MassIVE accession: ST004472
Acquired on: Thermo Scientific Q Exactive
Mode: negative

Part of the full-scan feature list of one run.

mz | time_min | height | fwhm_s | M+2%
110.036 | 10.01 | 7.5e4 | 109 | -
226.120 | 10.01 | 7.4e4 | 17 | -
84.009 | 10.01 | 7.4e4 | 42 | -
159.066 | 10.01 | 5.9e4 | 20 | -
312.037 | 10.01 | 5.8e4 | 48 | -
159.869 | 10.01 | 4.6e4 | 30 | -
138.056 | 10.01 | 4.1e4 | 17 | -
168.066 | 10.04 | 3.4e5 | 35 | -
336.148 | 10.04 | 2.4e5 | 15 | -
130.065 | 10.04 | 2.3e5 | 11 | -
286.088 | 10.04 | 1.9e5 | 18 | -
269.121 | 10.04 | 1.6e5 | 14 | -
87.009 | 10.04 | 1.6e5 | 75 | -
215.064 | 10.04 | 1.5e5 | 20 | -
131.137 | 10.04 | 1.3e5 | 20 | -
130.070 | 10.04 | 1.3e5 | 7 | -
314.155 | 10.04 | 9.3e4 | 14 | -
215.014 | 10.04 | 7.5e4 | 58 | -
115.003 | 10.04 | 7.0e4 | 54 | -
588.211 | 10.04 | 6.5e4 | 12 | -
254.143 | 10.04 | 6.4e4 | 13 | -
345.169 | 10.04 | 5.7e4 | 11 | -
167.071 | 10.04 | 4.9e4 | 21 | -
121.004 | 10.04 | 4.9e4 | 21 | -
124.004 | 10.04 | 4.3e4 | 51 | -
96.922 | 10.04 | 4.0e4 | 48 | -
267.982 | 10.04 | 3.8e4 | 11 | -
188.045 | 10.06 | 2.3e5 | 18 | -
148.906 | 10.06 | 2.1e5 | 14 | -
103.956 | 10.06 | 1.7e5 | 126 | -
136.861 | 10.06 | 1.6e5 | 24 | -
149.024 | 10.06 | 1.1e5 | 69 | -
169.833 | 10.06 | 1.1e5 | 12 | -
399.142 | 10.06 | 1.1e5 | 18 | -
137.035 | 10.06 | 1.0e5 | 24 | -
74.024 | 10.06 | 1.0e5 | 32 | -
251.111 | 10.06 | 8.8e4 | 10 | -
304.052 | 10.06 | 8.8e4 | 10 | -
122.024 | 10.06 | 8.1e4 | 18 | -
190.042 | 10.06 | 7.6e4 | 14 | -
115.939 | 10.06 | 5.6e4 | 34 | -
292.069 | 10.06 | 5.4e4 | 12 | -
317.139 | 10.08 | 4.1e5 | 12 | -
343.172 | 10.08 | 3.9e5 | 12 | -
430.223 | 10.08 | 3.4e5 | 11 | -
155.874 | 10.08 | 3.2e5 | 59 | -
285.156 | 10.08 | 2.7e5 | 15 | -
223.798 | 10.08 | 2.3e5 | 15 | -
306.049 | 10.08 | 2.0e5 | 14 | -
170.079 | 10.08 | 1.9e5 | 18 | -
233.056 | 10.08 | 1.8e5 | 17 | -
167.836 | 10.08 | 1.7e5 | 14 | -
227.074 | 10.08 | 1.6e5 | 14 | -
338.164 | 10.08 | 1.6e5 | 12 | -
414.245 | 10.08 | 1.5e5 | 11 | -
227.985 | 10.08 | 1.3e5 | 12 | -
264.032 | 10.08 | 1.2e5 | 15 | -
512.225 | 10.08 | 1.1e5 | 8 | -
136.040 | 10.08 | 8.7e4 | 62 | -
229.983 | 10.08 | 8.3e4 | 8 | -
354.102 | 10.08 | 7.9e4 | 24 | -
299.137 | 10.08 | 7.5e4 | 12 | -
136.051 | 10.08 | 7.1e4 | 46 | -
470.215 | 10.08 | 6.6e4 | 12 | -
163.040 | 10.08 | 5.9e4 | 13 | -
192.104 | 10.08 | 5.1e4 | 6 | -
251.161 | 10.08 | 4.9e4 | 10 | -
204.055 | 10.11 | 3.3e5 | 21 | -
441.152 | 10.11 | 1.6e5 | 12 | -
228.064 | 10.11 | 1.4e5 | 14 | -
328.069 | 10.11 | 1.3e5 | 42 | -
225.795 | 10.11 | 1.3e5 | 22 | -
355.093 | 10.11 | 1.2e5 | 17 | -
382.117 | 10.11 | 1.1e5 | 8 | -
157.872 | 10.11 | 1.1e5 | 58 | -
377.122 | 10.11 | 1.1e5 | 12 | -
124.905 | 10.11 | 1.0e5 | 30 | -
123.946 | 10.11 | 1.0e5 | 21 | -
214.069 | 10.11 | 9.5e4 | 17 | -
252.082 | 10.11 | 8.8e4 | 18 | -
86.024 | 10.11 | 7.9e4 | 74 | -
171.957 | 10.11 | 7.4e4 | 20 | -
171.832 | 10.11 | 7.2e4 | 7 | -
323.156 | 10.11 | 6.4e4 | 7 | -
383.111 | 10.11 | 5.7e4 | 11 | -
425.175 | 10.11 | 5.5e4 | 12 | -
224.803 | 10.13 | 2.3e5 | 66 | -
120.016 | 10.13 | 1.7e5 | 59 | -
222.021 | 10.13 | 1.4e5 | 14 | -
370.079 | 10.13 | 1.3e5 | 22 | -
226.801 | 10.13 | 9.1e4 | 48 | -
123.858 | 10.13 | 8.7e4 | 45 | -
221.154 | 10.13 | 8.5e4 | 31 | -
365.166 | 10.13 | 8.4e4 | 14 | -
517.138 | 10.13 | 8.4e4 | 14 | -
335.105 | 10.13 | 7.4e4 | 10 | -
423.286 | 10.13 | 7.0e4 | 11 | -
308.044 | 10.13 | 6.0e4 | 8 | -
135.956 | 10.13 | 5.8e4 | 21 | -
211.134 | 10.13 | 5.2e4 | 10 | -
266.029 | 10.13 | 4.9e4 | 4 | -
309.170 | 10.13 | 4.8e4 | 31 | -
221.800 | 10.15 | 2.5e5 | 18 | -
76.970 | 10.15 | 2.4e5 | 37 | -
216.830 | 10.15 | 1.4e5 | 18 | -
114.019 | 10.15 | 1.2e5 | 56 | -
265.074 | 10.15 | 9.9e4 | 167 | -
105.955 | 10.15 | 8.1e4 | 28 | -
96.009 | 10.15 | 7.6e4 | 140 | -
138.860 | 10.15 | 7.2e4 | 49 | -
157.871 | 10.15 | 7.1e4 | 45 | -
501.161 | 10.15 | 5.6e4 | 10 | -
344.175 | 10.15 | 5.4e4 | 10 | -
214.083 | 10.15 | 5.3e4 | 27 | -
94.972 | 10.15 | 5.1e4 | 92 | -
125.855 | 10.15 | 4.8e4 | 7 | -
101.006 | 10.15 | 4.2e4 | 53 | -
270.082 | 10.15 | 4.0e4 | 11 | -
127.051 | 10.15 | 3.9e4 | 20 | -
130.070 | 10.18 | 3.4e5 | 10 | -
130.104 | 10.18 | 2.4e5 | 6 | -
146.045 | 10.18 | 1.7e5 | 10 | -
176.981 | 10.18 | 1.1e5 | 24 | -
130.116 | 10.18 | 8.1e4 | 10 | -
112.040 | 10.18 | 7.3e4 | 110 | -
130.182 | 10.18 | 5.8e4 | 13 | -
177.092 | 10.18 | 3.8e4 | 33 | -
156.998 | 10.20 | 1.0e5 | 113 | -
142.051 | 10.20 | 8.7e4 | 7 | -
217.106 | 10.20 | 8.4e4 | 23 | -
144.066 | 10.20 | 6.7e4 | 42 | -
110.024 | 10.20 | 5.4e4 | 85 | -
126.056 | 10.20 | 4.7e4 | 27 | -
73.029 | 10.22 | 4.0e5 | 89 | -
149.944 | 10.22 | 3.2e5 | 185 | -
128.072 | 10.22 | 2.8e5 | 49 | -
148.906 | 10.22 | 2.7e5 | 23 | -
131.041 | 10.22 | 1.0e5 | 20 | -
159.015 | 10.22 | 5.5e4 | 62 | -
121.072 | 10.22 | 4.0e4 | 55 | -
119.947 | 10.25 | 3.8e5 | 59 | -
77.015 | 10.25 | 2.0e5 | 37 | -
130.104 | 10.25 | 1.8e5 | 6 | -
221.104 | 10.25 | 6.7e4 | 76 | -
238.877 | 10.25 | 3.8e4 | 38 | -
88.004 | 10.27 | 9.9e4 | 37 | -
122.024 | 10.27 | 5.6e4 | 7 | -
173.957 | 10.27 | 5.5e4 | 11 | -
141.071 | 10.29 | 8.5e4 | 7 | -
108.937 | 10.29 | 6.8e4 | 62 | -
198.052 | 10.29 | 3.8e4 | 19 | -
90.971 | 10.32 | 2.4e5 | 64 | -
286.078 | 10.32 | 1.7e5 | 9 | -
199.055 | 10.34 | 3.9e5 | 24 | -
244.031 | 10.34 | 1.3e5 | 14 | -
149.041 | 10.34 | 7.7e4 | 17 | -
301.120 | 10.34 | 6.0e4 | 14 | -
377.106 | 10.34 | 4.7e4 | 13 | -
175.984 | 10.36 | 3.5e5 | 44 | -
100.040 | 10.36 | 1.5e5 | 17 | -
158.939 | 10.36 | 1.1e5 | 20 | -
140.963 | 10.36 | 9.6e4 | 21 | -
188.036 | 10.36 | 7.8e4 | 27 | -
151.061 | 10.36 | 3.8e4 | 11 | -
149.043 | 10.39 | 1.6e5 | 17 | -
131.994 | 10.39 | 7.1e4 | 24 | -
239.978 | 10.39 | 5.2e4 | 29 | -
122.024 | 10.41 | 5.0e4 | 7 | -
464.021 | 10.41 | 3.9e4 | 19 | -
306.033 | 10.43 | 3.6e5 | 17 | -
222.011 | 10.43 | 2.0e5 | 26 | -
264.022 | 10.43 | 1.8e5 | 30 | -
148.102 | 10.43 | 1.7e5 | 10 | -
290.055 | 10.43 | 1.5e5 | 27 | -
319.076 | 10.43 | 6.6e4 | 26 | -
102.019 | 10.43 | 5.1e4 | 27 | -
270.039 | 10.43 | 3.8e4 | 32 | -
147.987 | 10.46 | 2.2e5 | 6 | -
346.025 | 10.46 | 7.2e4 | 38 | -
388.036 | 10.46 | 6.3e4 | 41 | -
329.994 | 10.48 | 4.4e4 | 33 | -
372.058 | 10.48 | 4.1e4 | 41 | -
123.989 | 10.51 | 7.0e4 | 44 | -
332.144 | 10.53 | 2.6e5 | 23 | -
130.039 | 10.53 | 2.4e5 | 9 | -
233.021 | 10.60 | 1.2e5 | 29 | -
181.009 | 10.60 | 8.5e4 | 60 | -
136.891 | 10.63 | 1.8e5 | 32 | -
206.002 | 10.63 | 1.4e5 | 39 | -
204.970 | 10.63 | 3.8e4 | 23 | -
135.894 | 10.65 | 6.5e4 | 23 | -
207.999 | 10.65 | 4.2e4 | 40 | -
148.906 | 10.70 | 1.1e5 | 32 | -
217.104 | 10.75 | 1.2e5 | 25 | -
123.858 | 10.82 | 5.1e4 | 13 | -
125.855 | 10.82 | 3.8e4 | 13 | -
240.964 | 10.89 | 7.0e4 | 56 | -
77.015 | 10.89 | 6.2e4 | 18 | -
338.998 | 10.89 | 4.9e4 | 22 | -
256.995 | 10.92 | 2.2e5 | 33 | -
141.070 | 10.92 | 1.1e5 | 19 | -
219.977 | 10.92 | 5.0e4 | 73 | -
143.991 | 10.94 | 1.1e5 | 80 | -
381.009 | 10.99 | 4.8e4 | 31 | -
177.967 | 10.99 | 4.2e4 | 59 | -
322.967 | 10.99 | 4.2e4 | 34 | -
200.934 | 11.02 | 4.5e4 | 13 | -
179.989 | 11.04 | 2.2e5 | 16 | -
216.900 | 11.04 | 1.6e5 | 7 | -
193.910 | 11.07 | 5.4e4 | 78 | -
163.040 | 11.14 | 3.6e5 | 21 | -
119.050 | 11.14 | 2.7e5 | 19 | -
217.104 | 11.14 | 1.8e5 | 10 | -
580.160 | 11.14 | 7.0e4 | 10 | -
125.944 | 11.14 | 4.9e4 | 17 | -
278.043 | 11.14 | 4.4e4 | 33 | -
383.122 | 11.16 | 3.5e5 | 11 | -
278.034 | 11.16 | 2.4e5 | 24 | -
265.044 | 11.16 | 2.3e5 | 11 | -
322.078 | 11.16 | 2.0e5 | 23 | 18
93.034 | 11.16 | 1.9e5 | 33 | -
202.048 | 11.16 | 1.9e5 | 19 | -
236.024 | 11.16 | 1.2e5 | 27 | -
141.070 | 11.16 | 1.2e5 | 14 | -
459.108 | 11.16 | 1.2e5 | 14 | -
276.054 | 11.16 | 1.1e5 | 16 | -
181.063 | 11.16 | 1.1e5 | 17 | -
361.140 | 11.16 | 1.0e5 | 11 | -
360.037 | 11.16 | 9.8e4 | 23 | -
399.087 | 11.16 | 7.5e4 | 10 | -
344.072 | 11.16 | 6.7e4 | 21 | -
443.130 | 11.16 | 5.5e4 | 11 | -
541.110 | 11.16 | 5.1e4 | 14 | -
436.023 | 11.16 | 4.1e4 | 20 | -
179.990 | 11.18 | 2.9e5 | 17 | -
420.058 | 11.18 | 1.2e5 | 23 | -
405.104 | 11.18 | 7.9e4 | 11 | -
496.044 | 11.18 | 6.6e4 | 21 | -
236.971 | 11.18 | 5.7e4 | 43 | -
130.135 | 11.18 | 5.6e4 | 22 | -
201.116 | 11.18 | 5.2e4 | 17 | -
314.011 | 11.18 | 4.6e4 | 19 | -
481.090 | 11.18 | 4.5e4 | 14 | -
284.051 | 11.21 | 6.5e4 | 31 | -
122.024 | 11.21 | 5.1e4 | 69 | -
180.923 | 11.21 | 5.0e4 | 46 | -
128.045 | 11.23 | 4.0e4 | 78 | -
283.028 | 11.26 | 1.2e5 | 46 | -
128.035 | 11.28 | 4.0e5 | 21 | -
180.142 | 11.28 | 1.6e5 | 7 | -
124.984 | 11.28 | 9.6e4 | 14 | -
204.026 | 11.28 | 4.3e4 | 46 | -
480.066 | 11.28 | 3.8e4 | 23 | -
156.990 | 11.30 | 4.2e5 | 114 | -
216.901 | 11.30 | 2.2e5 | 20 | -
140.963 | 11.30 | 1.3e5 | 29 | -
127.001 | 11.30 | 7.8e4 | 51 | -
115.003 | 11.30 | 5.6e4 | 18 | -
125.855 | 11.30 | 5.2e4 | 20 | -
252.969 | 11.30 | 4.5e4 | 52 | -
281.248 | 11.30 | 4.1e4 | 13 | -
187.107 | 11.30 | 3.8e4 | 109 | -
201.117 | 11.33 | 5.4e4 | 11 | -
130.135 | 11.33 | 4.3e4 | 13 | -
224.993 | 11.33 | 4.0e4 | 33 | -
374.992 | 11.35 | 4.0e5 | 20 | -
299.006 | 11.35 | 3.7e5 | 39 | -
359.014 | 11.35 | 2.1e5 | 20 | 15
236.992 | 11.35 | 1.4e5 | 51 | -
202.987 | 11.35 | 1.0e5 | 36 | -
332.981 | 11.35 | 9.0e4 | 36 | -
456.995 | 11.35 | 5.5e4 | 16 | -
220.995 | 11.38 | 4.3e5 | 42 | -
158.939 | 11.38 | 1.6e5 | 26 | -
92.975 | 11.38 | 1.3e5 | 141 | -
234.975 | 11.38 | 1.2e5 | 103 | -
223.020 | 11.38 | 8.4e4 | 64 | -
183.004 | 11.38 | 8.3e4 | 20 | -
314.945 | 11.38 | 7.8e4 | 36 | -
414.984 | 11.38 | 4.5e4 | 14 | -
158.989 | 11.38 | 3.9e4 | 48 | -
77.015 | 11.40 | 8.1e4 | 33 | -
215.128 | 11.42 | 5.4e4 | 7 | -
178.985 | 11.42 | 4.5e4 | 38 | -
162.019 | 11.42 | 4.2e4 | 44 | -
129.038 | 11.42 | 3.9e4 | 21 | -
297.156 | 11.45 | 4.3e5 | 7 | -
254.170 | 11.45 | 2.8e5 | 8 | -
90.971 | 11.45 | 2.5e5 | 8 | -
116.035 | 11.45 | 2.3e5 | 7 | -
210.999 | 11.45 | 1.7e5 | 37 | -
146.045 | 11.45 | 1.4e5 | 8 | -
141.030 | 11.45 | 9.2e4 | 11 | -
134.061 | 11.45 | 8.7e4 | 11 | -
156.121 | 11.45 | 8.7e4 | 6 | -
380.163 | 11.45 | 7.0e4 | 7 | -
132.030 | 11.45 | 7.0e4 | 7 | -
182.057 | 11.45 | 6.1e4 | 7 | -
211.108 | 11.45 | 3.9e4 | 7 | -
259.057 | 11.47 | 3.8e5 | 7 | -
144.030 | 11.47 | 3.3e5 | 11 | -
179.990 | 11.47 | 1.5e5 | 13 | -
334.137 | 11.47 | 1.5e5 | 8 | -
126.019 | 11.47 | 1.4e5 | 13 | -
232.038 | 11.47 | 1.3e5 | 7 | -
108.021 | 11.47 | 1.1e5 | 10 | -
281.039 | 11.47 | 1.0e5 | 7 | -
108.029 | 11.47 | 9.3e4 | 11 | -
360.152 | 11.47 | 9.2e4 | 8 | -
94.030 | 11.47 | 8.8e4 | 13 | -
201.113 | 11.47 | 7.8e4 | 8 | -
263.016 | 11.47 | 6.6e4 | 7 | -
234.035 | 11.47 | 6.5e4 | 6 | -
109.029 | 11.47 | 6.3e4 | 6 | -
112.937 | 11.47 | 6.1e4 | 8 | -
182.009 | 11.47 | 5.8e4 | 8 | -
112.104 | 11.47 | 5.5e4 | 7 | -
185.081 | 11.47 | 5.0e4 | 20 | -
200.968 | 11.47 | 4.4e4 | 7 | -
82.029 | 11.47 | 3.8e4 | 11 | -
232.050 | 11.49 | 3.3e5 | 17 | -
420.104 | 11.49 | 2.8e5 | 8 | -
190.039 | 11.49 | 2.0e5 | 17 | -
281.107 | 11.49 | 1.7e5 | 13 | -
221.951 | 11.49 | 1.5e5 | 8 | -
393.085 | 11.49 | 1.4e5 | 8 | -
236.105 | 11.49 | 1.2e5 | 20 | -
313.119 | 11.49 | 1.2e5 | 10 | -
95.980 | 11.49 | 1.2e5 | 29 | -
217.835 | 11.49 | 1.2e5 | 52 | -
225.795 | 11.49 | 1.0e5 | 13 | -
292.033 | 11.49 | 9.3e4 | 14 | -
148.040 | 11.49 | 9.0e4 | 21 | -
398.123 | 11.49 | 7.7e4 | 14 | -
164.035 | 11.49 | 5.3e4 | 29 | -
432.083 | 11.49 | 5.1e4 | 6 | -
251.097 | 11.49 | 5.1e4 | 10 | -
129.019 | 11.49 | 4.5e4 | 21 | -
560.164 | 11.49 | 4.5e4 | 8 | -
143.915 | 11.49 | 4.5e4 | 10 | -
118.004 | 11.49 | 4.3e4 | 37 | -
395.113 | 11.49 | 4.1e4 | 8 | -
214.833 | 11.52 | 4.4e5 | 13 | -
258.083 | 11.52 | 2.8e5 | 17 | 17
223.798 | 11.52 | 1.8e5 | 13 | -
238.025 | 11.52 | 1.8e5 | 13 | -
221.800 | 11.52 | 1.7e5 | 13 | -
216.830 | 11.52 | 1.2e5 | 16 | -
215.996 | 11.52 | 1.1e5 | 14 | -
356.171 | 11.52 | 1.1e5 | 26 | -
534.150 | 11.52 | 7.8e4 | 11 | -
315.141 | 11.52 | 6.8e4 | 13 | -
240.022 | 11.52 | 6.6e4 | 11 | -
247.989 | 11.52 | 6.4e4 | 18 | -
155.082 | 11.52 | 6.3e4 | 11 | -
235.181 | 11.52 | 6.3e4 | 26 | -
425.123 | 11.52 | 6.2e4 | 18 | -
172.007 | 11.52 | 5.6e4 | 11 | -
327.086 | 11.52 | 5.6e4 | 17 | -
354.085 | 11.52 | 5.5e4 | 10 | -
294.029 | 11.52 | 5.1e4 | 13 | -
132.045 | 11.52 | 4.0e4 | 21 | -
255.132 | 11.54 | 3.2e5 | 11 | -
156.064 | 11.54 | 2.1e5 | 11 | -
203.868 | 11.54 | 1.6e5 | 13 | -
205.004 | 11.54 | 1.4e5 | 11 | -
205.867 | 11.54 | 1.4e5 | 14 | -
148.906 | 11.54 | 1.4e5 | 16 | -
233.150 | 11.54 | 1.4e5 | 10 | -
103.003 | 11.54 | 1.4e5 | 18 | -
289.108 | 11.54 | 1.1e5 | 10 | -
123.858 | 11.54 | 1.1e5 | 13 | -
319.127 | 11.54 | 8.7e4 | 11 | -
100.933 | 11.54 | 8.5e4 | 11 | -
200.054 | 11.54 | 8.1e4 | 16 | -
150.001 | 11.54 | 7.4e4 | 144 | -
207.002 | 11.54 | 7.0e4 | 10 | -
379.091 | 11.54 | 6.3e4 | 13 | -
78.918 | 11.54 | 5.9e4 | 23 | -
349.091 | 11.54 | 5.8e4 | 11 | -
415.067 | 11.54 | 5.6e4 | 11 | -
136.893 | 11.54 | 5.0e4 | 24 | -
225.051 | 11.54 | 4.9e4 | 13 | -
251.067 | 11.54 | 4.7e4 | 13 | -
157.050 | 11.54 | 4.6e4 | 44 | -
283.020 | 11.54 | 4.4e4 | 13 | -
218.828 | 11.54 | 4.1e4 | 8 | -
76.970 | 11.56 | 2.4e5 | 29 | -
379.112 | 11.56 | 1.6e5 | 8 | -
99.926 | 11.56 | 1.5e5 | 36 | -
331.118 | 11.56 | 1.1e5 | 11 | -
173.004 | 11.56 | 9.5e4 | 13 | -
157.098 | 11.56 | 8.1e4 | 11 | -
315.113 | 11.56 | 7.4e4 | 10 | -
120.020 | 11.56 | 7.3e4 | 23 | -
137.891 | 11.56 | 6.3e4 | 24 | -
290.037 | 11.56 | 5.7e4 | 23 | -
220.971 | 11.56 | 4.4e4 | 20 | -
302.155 | 11.56 | 4.3e4 | 14 | -
180.037 | 11.56 | 4.3e4 | 21 | -
